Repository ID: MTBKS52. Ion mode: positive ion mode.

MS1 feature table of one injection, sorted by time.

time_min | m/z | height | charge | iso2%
1.58 | 148.059 | 1.7e1 | - | -
1.58 | 147.075 | 9.1e0 | - | -
1.59 | 170.087 | 1.1e1 | - | -
1.60 | 143.041 | 1.2e1 | - | -
1.61 | 130.052 | 4.6e1 | - | -
1.61 | 125.034 | 6.8e0 | - | -
1.62 | 166.065 | 2.5e1 | - | -
1.62 | 124.054 | 2.3e1 | - | -
1.63 | 130.970 | 2.4e1 | - | -
1.63 | 201.960 | 1.7e1 | - | -
1.64 | 169.017 | 1.1e1 | - | -
1.64 | 349.073 | 6.4e0 | - | -
1.65 | 322.093 | 1.5e1 | - | -
1.65 | 102.095 | 9.0e0 | - | -
1.66 | 228.969 | 2.2e1 | - | -
1.66 | 128.955 | 2.1e1 | - | -
1.66 | 114.972 | 9.8e0 | - | -
1.66 | 393.996 | 9.1e0 | - | -
1.67 | 127.043 | 1.6e1 | - | -
1.69 | 337.093 | 1.0e1 | - | -
1.69 | 525.193 | 9.1e0 | - | -
1.70 | 205.034 | 1.2e1 | - | -
1.70 | 184.070 | 6.1e0 | - | -
1.71 | 158.966 | 3.5e1 | - | -
1.71 | 170.087 | 2.2e1 | - | -
1.71 | 148.057 | 1.5e1 | - | -
1.73 | 129.022 | 1.1e1 | - | -
1.73 | 117.938 | 1.0e1 | - | -
1.73 | 104.108 | 1.7e1 | - | -
1.73 | 114.975 | 7.1e0 | - | -
1.74 | 322.596 | 1.0e1 | - | -
1.74 | 131.050 | 6.1e0 | - | -
1.76 | 143.958 | 1.3e1 | - | -
1.77 | 127.041 | 1.1e1 | - | -
1.78 | 118.089 | 5.5e0 | - | -
1.78 | 130.052 | 2.8e1 | - | -
1.78 | 308.098 | 9.1e0 | - | -
1.80 | 121.068 | 3.3e1 | - | -
1.80 | 290.573 | 1.6e1 | - | -
1.80 | 698.084 | 1.0e1 | - | -
1.80 | 114.971 | 8.1e0 | - | -
1.81 | 278.575 | 3.1e1 | - | -
1.81 | 130.969 | 2.0e1 | - | -
1.81 | 128.952 | 1.8e1 | - | -
1.81 | 145.937 | 1.2e1 | - | -
1.82 | 159.030 | 1.5e1 | - | -
1.82 | 279.070 | 1.0e1 | - | -
1.82 | 129.017 | 9.1e0 | - | -
1.83 | 333.152 | 3.5e1 | - | -
1.83 | 816.286 | 3.3e1 | - | -
1.83 | 310.141 | 1.3e1 | - | -
1.83 | 830.282 | 1.2e1 | - | -
1.83 | 217.123 | 1.1e1 | - | -
1.83 | 115.046 | 9.8e0 | - | -
1.83 | 111.020 | 6.1e0 | - | -
1.84 | 148.058 | 1.9e1 | - | -
1.85 | 205.121 | 1.7e1 | - | -
1.86 | 471.044 | 1.7e1 | - | -
1.87 | 524.202 | 3.6e1 | - | -
1.88 | 119.050 | 4.8e1 | - | -
1.88 | 219.138 | 3.3e1 | - | -
1.88 | 667.086 | 1.7e1 | - | -
1.88 | 668.072 | 1.3e1 | - | -
1.88 | 187.113 | 8.9e0 | - | -
1.89 | 290.983 | 3.4e1 | - | -
1.89 | 275.566 | 2.2e1 | - | -
1.89 | 184.083 | 1.7e1 | - | -
1.89 | 254.992 | 7.1e0 | - | -
1.89 | 615.166 | 4.4e1 | - | -
1.89 | 152.059 | 3.6e1 | - | -
1.89 | 113.968 | 2.7e1 | - | -
1.89 | 347.059 | 2.1e1 | - | -
1.90 | 275.023 | 4.6e1 | - | -
1.90 | 189.959 | 3.3e1 | - | -
1.90 | 221.099 | 3.1e1 | - | -
1.90 | 104.101 | 1.1e1 | - | -
1.90 | 322.583 | 8.9e0 | - | -
1.91 | 260.167 | 4.4e1 | - | -
1.91 | 159.031 | 3.4e1 | - | -
1.91 | 142.054 | 1.4e1 | - | -
1.91 | 141.023 | 9.1e0 | - | -
1.91 | 103.039 | 6.1e0 | - | -
1.92 | 170.045 | 4.0e1 | - | -
1.93 | 169.017 | 3.7e1 | - | -
1.94 | 205.035 | 3.7e1 | - | -
1.94 | 117.935 | 7.1e0 | - | -
1.94 | 242.166 | 8.1e0 | - | -
1.95 | 121.066 | 2.0e1 | - | -
1.95 | 127.040 | 9.1e0 | - | -
1.96 | 462.267 | 3.8e1 | - | -
1.99 | 241.162 | 5.1e1 | - | -
1.99 | 219.136 | 4.1e1 | - | -
1.99 | 101.023 | 5.1e0 | - | -
2.00 | 128.952 | 1.4e1 | - | -
2.00 | 130.971 | 2.6e1 | - | -
2.01 | 780.318 | 4.5e1 | - | -
2.03 | 116.073 | 3.2e1 | - | -
2.04 | 193.129 | 1.6e1 | - | -
2.07 | 120.081 | 6.1e0 | - | -
2.07 | 508.242 | 6.1e0 | - | -
